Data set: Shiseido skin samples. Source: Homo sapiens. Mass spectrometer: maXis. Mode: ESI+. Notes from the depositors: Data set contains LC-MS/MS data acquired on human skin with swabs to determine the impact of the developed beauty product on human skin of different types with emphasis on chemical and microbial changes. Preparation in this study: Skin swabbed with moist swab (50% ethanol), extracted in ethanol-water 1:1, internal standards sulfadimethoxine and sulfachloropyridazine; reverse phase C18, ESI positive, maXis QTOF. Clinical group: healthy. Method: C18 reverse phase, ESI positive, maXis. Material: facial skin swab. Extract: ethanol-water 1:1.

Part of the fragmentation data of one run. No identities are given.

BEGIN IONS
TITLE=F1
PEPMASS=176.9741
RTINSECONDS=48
176.970 60
159.966 34
158.963 76
158.004 100
149.021 12
141.958 46
131.082 7
125.000 23
97.011 39
END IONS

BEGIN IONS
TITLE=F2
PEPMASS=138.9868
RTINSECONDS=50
138.990 85
120.981 87
117.112 4
113.961 27
102.997 14
102.969 100
85.963 19
84.958 72
END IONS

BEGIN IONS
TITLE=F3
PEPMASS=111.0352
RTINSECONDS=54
96.009 100
88.021 89
END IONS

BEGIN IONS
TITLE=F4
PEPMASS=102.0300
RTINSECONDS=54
90.527 32
88.022 100
84.957 37
81.521 27
END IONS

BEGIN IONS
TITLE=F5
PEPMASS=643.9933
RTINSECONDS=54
602.469 19
599.147 41
595.786 51
582.728 72
490.803 100
465.964 86
359.250 57
331.135 50
260.007 16
END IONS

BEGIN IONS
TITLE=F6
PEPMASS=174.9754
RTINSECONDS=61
174.979 100
158.085 15
158.000 36
156.983 24
143.013 19
137.065 12
128.019 19
125.004 17
115.039 18
END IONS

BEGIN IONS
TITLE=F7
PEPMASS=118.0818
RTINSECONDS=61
118.421 12
118.124 15
118.085 100
END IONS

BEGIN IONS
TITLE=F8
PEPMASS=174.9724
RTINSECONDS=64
174.971 100
159.071 33
156.961 59
155.974 15
149.978 23
138.966 36
120.948 28
END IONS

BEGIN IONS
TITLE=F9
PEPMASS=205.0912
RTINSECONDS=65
189.075 18
188.105 6
188.069 100
188.022 5
186.961 7
166.954 4
159.967 5
146.057 39
144.081 10
123.116 4
118.063 5
END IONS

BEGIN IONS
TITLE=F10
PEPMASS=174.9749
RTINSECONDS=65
157.999 100
156.974 65
156.960 91
146.028 46
END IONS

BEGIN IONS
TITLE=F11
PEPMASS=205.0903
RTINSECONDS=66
189.073 19
188.070 100
185.967 4
146.058 17
144.077 11
END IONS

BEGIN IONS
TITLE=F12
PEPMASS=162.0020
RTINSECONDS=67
144.991 67
144.136 12
143.997 65
143.038 12
133.099 51
120.081 40
84.958 100
END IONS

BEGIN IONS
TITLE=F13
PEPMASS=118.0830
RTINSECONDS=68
118.085 100
118.026 27
117.060 17
END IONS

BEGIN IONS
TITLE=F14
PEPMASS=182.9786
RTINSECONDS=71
182.982 26
177.984 88
172.968 5
166.080 25
159.968 100
143.998 27
141.955 30
131.975 46
130.965 29
126.966 28
125.030 9
105.957 22
END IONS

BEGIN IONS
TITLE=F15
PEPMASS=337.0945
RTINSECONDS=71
326.904 86
325.901 35
323.952 47
297.874 51
291.262 38
291.158 36
289.168 51
254.712 17
253.919 100
193.053 49
END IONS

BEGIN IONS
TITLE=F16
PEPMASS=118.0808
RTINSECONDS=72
118.084 100
89.751 2
END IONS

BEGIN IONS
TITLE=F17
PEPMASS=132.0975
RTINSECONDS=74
132.099 100
116.005 24
114.965 4
113.960 17
86.094 50
END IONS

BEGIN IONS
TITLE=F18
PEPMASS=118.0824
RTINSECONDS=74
118.123 11
118.085 100
END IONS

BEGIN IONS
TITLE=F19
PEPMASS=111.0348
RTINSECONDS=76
111.034 81
97.027 100
92.982 16
91.029 99
79.016 40
END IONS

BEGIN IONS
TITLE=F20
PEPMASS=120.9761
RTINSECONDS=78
102.968 97
97.021 6
86.880 7
84.993 35
84.958 100
END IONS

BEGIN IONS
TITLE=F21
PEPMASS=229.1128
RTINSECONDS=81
229.115 100
211.105 20
200.859 6
184.071 19
183.163 28
183.111 58
168.949 4
167.067 29
159.964 26
118.085 27
114.961 6
END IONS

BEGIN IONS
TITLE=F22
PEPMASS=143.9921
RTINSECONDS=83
138.988 29
134.941 31
125.105 28
120.974 31
117.104 37
102.986 33
84.958 100
83.021 36
END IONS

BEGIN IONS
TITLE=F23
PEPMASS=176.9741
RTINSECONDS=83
176.977 13
159.971 100
158.001 34
140.953 60
130.942 28
116.983 26
115.963 43
END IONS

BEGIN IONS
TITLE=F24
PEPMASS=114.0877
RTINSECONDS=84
114.091 100
97.030 11
84.960 7
END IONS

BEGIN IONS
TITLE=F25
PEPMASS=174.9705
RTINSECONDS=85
174.974 100
158.980 54
156.960 35
127.157 4
114.091 14
110.046 27
END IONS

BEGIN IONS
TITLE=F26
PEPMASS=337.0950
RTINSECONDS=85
327.898 100
319.134 54
282.854 84
281.850 51
274.905 58
239.229 17
END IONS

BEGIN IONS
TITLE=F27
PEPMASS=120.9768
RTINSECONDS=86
120.979 100
104.072 11
103.018 14
102.971 73
84.958 87
END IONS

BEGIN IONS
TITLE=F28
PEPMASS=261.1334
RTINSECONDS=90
261.137 100
245.086 20
243.200 24
236.965 13
224.913 16
216.885 22
203.940 17
170.064 9
132.130 27
END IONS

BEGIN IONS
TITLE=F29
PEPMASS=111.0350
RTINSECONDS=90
91.880 44
87.003 100
79.018 90
END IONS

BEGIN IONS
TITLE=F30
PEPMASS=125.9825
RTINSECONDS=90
117.016 85
99.003 100
89.962 62
84.973 91
84.956 69
END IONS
